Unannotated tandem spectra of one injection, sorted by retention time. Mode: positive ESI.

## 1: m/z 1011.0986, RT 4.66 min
strong (>30%): 464.2809 482.2918 522.2860 523.2902
medium (5-30%): 465.2853 466.2811 483.2942 500.3072 504.2771 524.2799 999.6025 1000.6224
weak (<5%): 484.2926 486.2619 501.3099

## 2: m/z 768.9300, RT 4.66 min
strong (>30%): 464.2808 465.2864
medium (5-30%): 339.2678 466.2845 482.2925 486.2672 502.2379 504.2736 522.2874 523.2929
weak (<5%): 208.0639 321.2590 483.2965

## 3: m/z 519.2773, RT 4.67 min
strong (>30%): 148.0032 464.2821 486.2626 502.2274
medium (5-30%): 126.0229 201.1616 208.0634 215.1794 321.2576 339.2656 465.2840 466.2859 487.2660 503.2335 504.2693
weak (<5%): 161.1329 163.1471 175.1457 302.1446 340.2671 361.2461 382.2062

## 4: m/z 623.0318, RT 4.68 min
strong (>30%): 477.9894 540.0054 558.0170 623.0321
medium (5-30%): 269.9368 287.9490 289.9414 331.9538 351.9596 393.9706 413.9756 415.9716 455.9859 457.9822 475.9949 478.9888 541.0105 559.0202
weak (<5%): 290.9271 291.9414 353.9516 395.9656

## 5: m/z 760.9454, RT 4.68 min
strong (>30%): 464.2809 465.2850 522.2856
medium (5-30%): 466.2904 482.2935 486.2621 487.2663 504.2720 505.2759 523.2885 524.2878
weak (<5%): 148.0042 339.2685 483.2953 500.2922 506.2717

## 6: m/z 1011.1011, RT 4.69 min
strong (>30%): 464.2817 482.2919 522.2852 523.2885
medium (5-30%): 465.2852 466.2815 483.2971 500.3083 504.2763 524.2817 999.6013 1000.6010
weak (<5%): 484.2926 486.2687 501.3057 525.2838

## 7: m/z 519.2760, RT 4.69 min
strong (>30%): 148.0040 464.2816 486.2636 502.2280
medium (5-30%): 126.0219 175.1495 201.1652 208.0609 215.1798 321.2583 339.2673 361.2510 465.2870 466.2836 487.2654 503.2376 504.2747
weak (<5%): 161.1349 288.1239 340.2600 382.2048

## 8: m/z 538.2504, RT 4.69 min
strong (>30%): 538.2489
medium (5-30%): 502.2336 520.2425 521.2498
weak (<5%): 148.0085 184.0757 201.1646 326.9788 338.1868 465.2514 486.2029 486.2631 502.0172 503.2073 503.2504 508.2578 516.1694 520.1185 522.2032 522.2551 524.2499 529.2358

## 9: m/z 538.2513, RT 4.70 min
strong (>30%): 538.2499
medium (5-30%): 184.0748 502.2270 520.2430 521.2443
weak (<5%): 157.1061 173.1345 186.0779 237.1030 295.2387 500.2221 501.9866 502.1438 502.1886 503.2369 504.2393 522.1111 522.1870 522.2322 523.2463 530.7304 536.2152

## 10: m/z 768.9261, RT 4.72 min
strong (>30%): 464.2812 465.2907 522.2845
medium (5-30%): 464.1746 466.2530 466.2880 482.2762 486.2601 487.2708 502.2359 504.2766 505.2755 523.2856 538.2573
weak (<5%): 126.0240 339.2668 399.2464 544.2653

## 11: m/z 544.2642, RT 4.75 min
strong (>30%): 544.2649
weak (<5%): 105.0633 112.0732 184.0741 187.1432 226.1796 267.0877 318.2007 360.2153 407.2502 480.9691 502.2371 520.2271 526.2125 526.2515 527.2512 528.2334 538.2527 541.2368 541.2665 542.2207 542.2516

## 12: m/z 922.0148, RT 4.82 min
strong (>30%): 922.0142
medium (5-30%): 544.2682
weak (<5%): 104.1102 250.2150 301.1447 373.2886 399.3321 417.3424 421.2261 475.3488 500.2112 504.2650 532.2852 533.3021 565.9465 677.9608 788.2710 789.9725 874.4282 920.4624

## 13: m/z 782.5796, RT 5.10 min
strong (>30%): 355.2620 356.2719
medium (5-30%): 213.1634 255.2102 337.2511 339.2667 357.2933 373.2730 374.2784
weak (<5%): 338.2554

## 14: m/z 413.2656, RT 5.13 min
strong (>30%): 95.0875 135.0913 147.1090 159.0872 161.1359 173.1281 184.0722 185.1194 213.1587 215.1713 254.1989 255.2139 256.2138 322.3090 331.1533 355.2602
medium (5-30%): 156.0831 199.1496 239.1830 245.1518 256.1894 339.2716

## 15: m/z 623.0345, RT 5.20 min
strong (>30%): 477.9885 540.0063 558.0184 623.0316
medium (5-30%): 287.9514 289.9422 291.9385 331.9508 351.9589 393.9690 395.9692 413.9774 415.9721 455.9890 475.9944 541.0109
weak (<5%): 290.9243 333.9477 391.9774 457.9819 478.9895 559.0211

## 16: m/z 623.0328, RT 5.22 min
strong (>30%): 477.9894 540.0056 558.0172 623.0328
medium (5-30%): 125.9905 287.9478 289.9431 290.9284 291.9409 311.9459 329.9539 331.9526 351.9593 353.9496 393.9690 413.9796 415.9740 455.9845 457.9843 475.9969 541.0090
weak (<5%): 269.9408

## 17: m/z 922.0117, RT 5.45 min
strong (>30%): 922.0089
medium (5-30%): 184.0780 282.2758 790.0082
weak (<5%): 104.1066 147.1133 208.0510 457.1923 475.0620 528.2752 775.1628

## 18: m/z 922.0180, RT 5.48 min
strong (>30%): 922.0158
medium (5-30%): 135.0067 184.0742
weak (<5%): 104.1116 133.1048 282.2861 359.2099 423.2061 447.2062 504.2914 533.3071 544.2969 554.1929 561.2776 612.0820 653.0493 731.8627

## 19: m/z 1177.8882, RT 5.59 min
strong (>30%): 357.2772
medium (5-30%): 358.2792 375.2888
weak (<5%): 359.2855

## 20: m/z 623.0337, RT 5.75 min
strong (>30%): 477.9863 540.0052 623.0330
medium (5-30%): 184.0780 269.9382 287.9488 331.9545 351.9595 373.9682 393.9670 413.9740 415.9701 455.9830 457.9801 475.9897 478.9885 541.0079 558.0175
weak (<5%): 267.9420 289.9342 329.9555 395.9695

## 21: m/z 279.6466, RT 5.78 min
strong (>30%): 184.0715
medium (5-30%): 104.1053 107.0845 112.9845 125.0008 147.0400 149.0158 163.0145 165.0400 166.0709 167.0242 172.9585 190.9610 198.9716 216.9805 224.1104 228.9776 233.1069 240.0941 244.0289 246.9891 258.0480

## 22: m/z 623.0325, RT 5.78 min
strong (>30%): 477.9875 540.0068 558.0187 623.0313
medium (5-30%): 184.0740 269.9358 288.9333 289.9328 291.9420 331.9518 333.9459 351.9548 393.9731 395.9687 413.9760 415.9682 416.9597 455.9850 457.9933 475.9915 478.9914 541.0128

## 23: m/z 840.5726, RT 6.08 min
strong (>30%): 104.1067 485.2624 544.3350 545.3414
medium (5-30%): 486.2637 546.3456
weak (<5%): 146.9830 184.0719 487.2699

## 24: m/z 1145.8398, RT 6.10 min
strong (>30%): 397.2689
medium (5-30%): 398.2714 415.2793 416.2832 438.2921 771.5526 772.5607
weak (<5%): 398.2164 399.2765

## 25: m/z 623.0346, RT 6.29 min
strong (>30%): 477.9891 540.0072 623.0320
medium (5-30%): 184.0763 289.9408 321.2380 331.9527 351.9590 353.9467 393.9669 413.9761 415.9705 455.9838 457.9764 475.9882 539.9045 541.0112 558.0117
weak (<5%): 291.9393 333.9449 395.9658 411.9726

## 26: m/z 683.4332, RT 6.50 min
strong (>30%): 683.4337
weak (<5%): 104.1058 155.0611 156.1369 184.0743 185.0837 243.1236 341.3030 343.2136 487.2779 622.0089

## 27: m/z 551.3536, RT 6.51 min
strong (>30%): 551.3542
medium (5-30%): 184.0725
weak (<5%): 104.1080 125.0019 171.0619 185.0764 199.0936 465.2521 532.3804

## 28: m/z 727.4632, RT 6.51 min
strong (>30%): 727.4616
medium (5-30%): 184.0746 542.4904
weak (<5%): 104.1018 146.9817 185.0809 321.1116 321.1465 353.0981 375.1935 421.1887 421.2311 487.2856 502.4945 542.3528 543.4927 544.4879 666.4274 666.4871 667.4428 667.4868 725.5035

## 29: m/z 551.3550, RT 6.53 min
strong (>30%): 184.0741 551.3550
medium (5-30%): 104.1081
weak (<5%): 125.0002 185.0785 258.1078

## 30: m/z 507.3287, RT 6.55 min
strong (>30%): 507.3291
medium (5-30%): 104.1068 184.0738
weak (<5%): 125.0032 127.0342 155.0688 171.0637 192.0138 195.0008 199.1019 215.0861 218.0750 232.0879 243.0911 243.1199 259.0786 287.1417 313.2773 314.2703 381.1820 382.1858 421.2164

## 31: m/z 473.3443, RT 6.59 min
strong (>30%): 473.3415
medium (5-30%): 184.0732
weak (<5%): 124.9927 137.0433 137.0821 146.9921 153.0386 159.0587 166.0740 211.0768 232.1928 305.1579 312.2042 417.2413 436.3562 445.2653 471.3254

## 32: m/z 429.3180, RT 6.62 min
strong (>30%): 184.0699 429.3198
medium (5-30%): 104.1085 121.0683 156.9928 183.9889 184.0357 283.1988 311.2798 340.2107 371.1844 391.1826

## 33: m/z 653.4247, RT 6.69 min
strong (>30%): 653.4276
medium (5-30%): 184.0742
weak (<5%): 126.0054 137.1294 156.0841 163.1102 228.0865 246.0913 264.2692 282.2701 287.1446 289.2460 323.2204 325.2046 370.9624 375.2447 554.2819 632.4996 651.4604 651.5256

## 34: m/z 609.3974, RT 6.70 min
strong (>30%): 609.3994
medium (5-30%): 184.0724 250.1594
weak (<5%): 104.1084 151.0753 172.1292 181.1083 226.9336 243.1289 251.1545 253.2540 259.1228 277.2241 297.2391 302.9951 313.2817 342.2194 342.8071 343.2291 493.1856 510.2850 562.3433

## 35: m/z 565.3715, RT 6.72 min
strong (>30%): 565.3680
medium (5-30%): 184.0698 309.1929
weak (<5%): 130.0488 146.9833 205.0361 231.1364 281.1404 306.1487 371.2783 414.2307 478.3122

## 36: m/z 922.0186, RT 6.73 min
strong (>30%): 184.0711
medium (5-30%): 123.1145 275.9734 301.1422 725.5750 726.5634

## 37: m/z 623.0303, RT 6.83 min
strong (>30%): 477.9891 540.0063 558.0159 620.4402 623.0321
medium (5-30%): 165.0918 168.0023 287.9482 289.9401 331.9526 351.9581 353.9533 393.9662 413.9724 414.9689 415.9721 455.9836 457.9774 475.9933 541.0084 619.4417 621.4467

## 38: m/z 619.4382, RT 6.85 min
strong (>30%): 540.0104 619.4377
medium (5-30%): 331.9536 351.9629 393.9700 413.9777 415.9748 455.9856 475.9945 477.9922 539.9156 558.0228
weak (<5%): 125.9931 184.0742 269.9354 289.9460 311.9489 349.9637 411.9763 414.9659 457.9813 541.0057

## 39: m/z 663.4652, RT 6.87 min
strong (>30%): 663.4641
medium (5-30%): 184.0747
weak (<5%): 107.0524 148.0825 223.0491 226.9438 311.2013 339.2898 487.3049 622.0174 644.3923 647.4667 661.4758

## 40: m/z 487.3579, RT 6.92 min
strong (>30%): 487.3577
medium (5-30%): 184.0743
weak (<5%): 120.0850 135.0048 137.0454 144.9639 184.0188 184.0374 203.1158 218.1476 225.0535 240.0299 305.1354 305.1565 337.2085 371.1535 445.3828

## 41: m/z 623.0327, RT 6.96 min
strong (>30%): 477.9877 540.0078 558.0193 623.0305
medium (5-30%): 269.9353 289.9357 290.2121 291.9454 331.9512 351.9631 373.9629 393.9693 413.9763 414.9651 415.9763 455.9883 475.9942 478.9844 540.9877 541.0118 620.4966 621.4899

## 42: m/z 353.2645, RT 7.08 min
strong (>30%): 184.0735 264.2667
medium (5-30%): 124.9867 125.0013 185.0602 236.2334 241.1708 256.2628 265.2660
weak (<5%): 96.0827 109.0238 109.0949 115.0918

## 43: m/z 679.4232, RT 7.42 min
strong (>30%): 679.4156
medium (5-30%): 184.0721 200.9516
weak (<5%): 135.0758 157.1165 158.9641 165.1342 211.1214 245.2296 337.0711 349.2249 357.2208 369.2345 399.2296 421.2158 622.0317 677.4382

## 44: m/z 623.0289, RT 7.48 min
strong (>30%): 477.9911 540.0037 558.0177 623.0335
medium (5-30%): 184.0738 204.9796 245.9415 269.9394 331.9480 351.9645 353.9488 373.9629 393.9732 413.9744 415.9688 455.9835 457.9792 475.9892 541.0107
weak (<5%): 289.9381 290.9228 332.9331

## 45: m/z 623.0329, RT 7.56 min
strong (>30%): 477.9864 540.0068 558.0172 623.0289
medium (5-30%): 184.0775 268.9893 287.9479 289.9478 290.9282 331.9456 333.9377 351.9524 393.9697 413.9786 415.9695 416.9667 455.9281 455.9885 457.9855 475.9920 477.9216 541.0071

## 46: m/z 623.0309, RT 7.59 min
strong (>30%): 393.9711 477.9841 540.0074 623.0316
medium (5-30%): 247.9290 269.9377 289.9460 291.9341 329.9515 331.9499 333.9448 351.9562 353.9569 354.9416 413.9755 415.9711 455.9967 457.9870 475.9940 478.9838 541.0082 558.0154

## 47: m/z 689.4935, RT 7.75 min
strong (>30%): 689.4941
medium (5-30%): 184.0703 332.2824 353.2372 381.2916 382.2920 409.2585
weak (<5%): 97.0624 123.1142 135.0036 226.9539 279.2324 327.2242 328.2271 337.2699 354.2350 381.3505 391.2344 392.2499 686.4338 687.4420 687.5060

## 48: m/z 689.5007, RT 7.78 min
strong (>30%): 184.0744 381.2827
medium (5-30%): 109.1073 185.0815 200.9471 256.1128 290.0061 327.2162 351.2162 353.2249 377.0613 381.2211 392.2519 402.2676 409.2428 410.2320 652.1775 686.4795 687.4668

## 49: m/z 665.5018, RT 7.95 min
strong (>30%): 353.2300 665.4958
medium (5-30%): 122.0803 184.0763 185.0846 200.9551 311.2646 313.2680 322.2828 327.2243 328.2313 336.9296 354.2213 354.2445 359.2974 372.1684 409.2340 524.5052 623.0793 662.4778 663.2279 663.4701

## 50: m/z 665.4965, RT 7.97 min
strong (>30%): 665.4974
medium (5-30%): 184.0762 353.2287 409.2525
weak (<5%): 112.0443 121.0515 123.0828 154.1381 190.9209 200.9518 265.2512 277.2132 307.2051 311.2895 313.2751 354.2283 368.3595 410.2611 507.3694 565.4059 622.0187 663.4344

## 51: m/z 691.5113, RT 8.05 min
strong (>30%): 691.5127
medium (5-30%): 353.2254 409.2555 689.4915
weak (<5%): 115.0798 163.1081 184.0705 210.1020 224.2455 269.1405 329.2395 339.2920 341.2307 354.2341 359.2097 377.2081 410.2570 459.2184 533.3766 591.4407 688.4773 689.4423

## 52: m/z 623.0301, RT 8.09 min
strong (>30%): 393.9662 477.9891 540.0101 623.0325
medium (5-30%): 125.9943 289.9451 292.9242 296.2929 329.9592 331.9210 331.9494 351.9591 413.9807 415.9713 455.9456 455.9851 457.9785 475.9978 539.9106 541.0106 558.0120 559.0098

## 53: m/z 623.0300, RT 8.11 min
strong (>30%): 477.9871 540.0028
medium (5-30%): 168.0026 289.9414 311.9533 331.9496 349.9585 351.9485 353.9597 393.9664 413.9796 415.9624 435.9765 455.9856 475.9833 477.9329 478.9772 541.0123 557.9091 557.9926 558.0233 559.0230

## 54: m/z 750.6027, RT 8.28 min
strong (>30%): 413.2636 414.2671
medium (5-30%): 146.9817 301.1393 413.1606 571.4592
weak (<5%): 184.0749 189.0153 302.1399 549.4973

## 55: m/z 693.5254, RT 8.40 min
strong (>30%): 693.5214
medium (5-30%): 134.9902 184.0755 185.0788 200.9471 216.9230 226.9502 269.1258 353.2284 409.2518 691.4418 691.5215
weak (<5%): 158.9612 173.0927 283.1431 301.1416 341.3040 360.3271 383.2585 410.2498 422.3458 637.4461

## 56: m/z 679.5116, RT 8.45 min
strong (>30%): 200.9528 677.4993 679.5031
medium (5-30%): 107.0812 135.0021 146.9812 158.9589 184.0695 185.0772 189.1066 201.9602 216.9139 226.9483 243.1016 314.2773 357.1914 367.2440 397.1859 613.4506 639.4521 641.3676 676.5097

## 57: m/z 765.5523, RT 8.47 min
strong (>30%): 184.0739 765.5430
medium (5-30%): 133.0963 146.9815 184.0413 185.0798 194.0389 216.9237 217.0851 227.9529 270.9689 357.1893 427.2764 431.3474 533.6812 570.5585 694.5244 706.5082 763.3655
weak (<5%): 226.9476 616.3857 639.4752

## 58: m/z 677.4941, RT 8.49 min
strong (>30%): 677.4961
medium (5-30%): 184.0709 200.9504 357.2010 675.4961
weak (<5%): 127.0404 158.9600 202.9435 217.0663 272.9306 336.8877 336.9142 336.9317 367.3101 391.0224 422.2382 617.4777 622.4574 639.4575 640.4424 640.4802 674.5178

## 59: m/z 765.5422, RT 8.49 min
strong (>30%): 184.0712 765.5500
medium (5-30%): 135.0013 174.9478 185.0758 216.9289 226.9584
weak (<5%): 134.1154 175.0049 218.9088 308.2630 320.8540 346.7769 349.3204 357.1952 358.2742 364.2992 441.3164 676.9005 762.6030 763.4248 763.6377

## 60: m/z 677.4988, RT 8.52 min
strong (>30%): 200.9519 677.4957
medium (5-30%): 184.0744 336.9206 357.1790 357.2055 675.5402
weak (<5%): 95.0495 158.9623 185.0776 195.1010 206.9021 217.0842 226.9547 231.2027 404.9210 612.3708 639.4575 674.5107 674.6147 675.3707 675.6643

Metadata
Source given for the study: animalia
Mass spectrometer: maXis
Preparation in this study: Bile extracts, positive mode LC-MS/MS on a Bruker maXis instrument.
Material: bile
Method: positive mode LC-MS/MS, maXis
Study: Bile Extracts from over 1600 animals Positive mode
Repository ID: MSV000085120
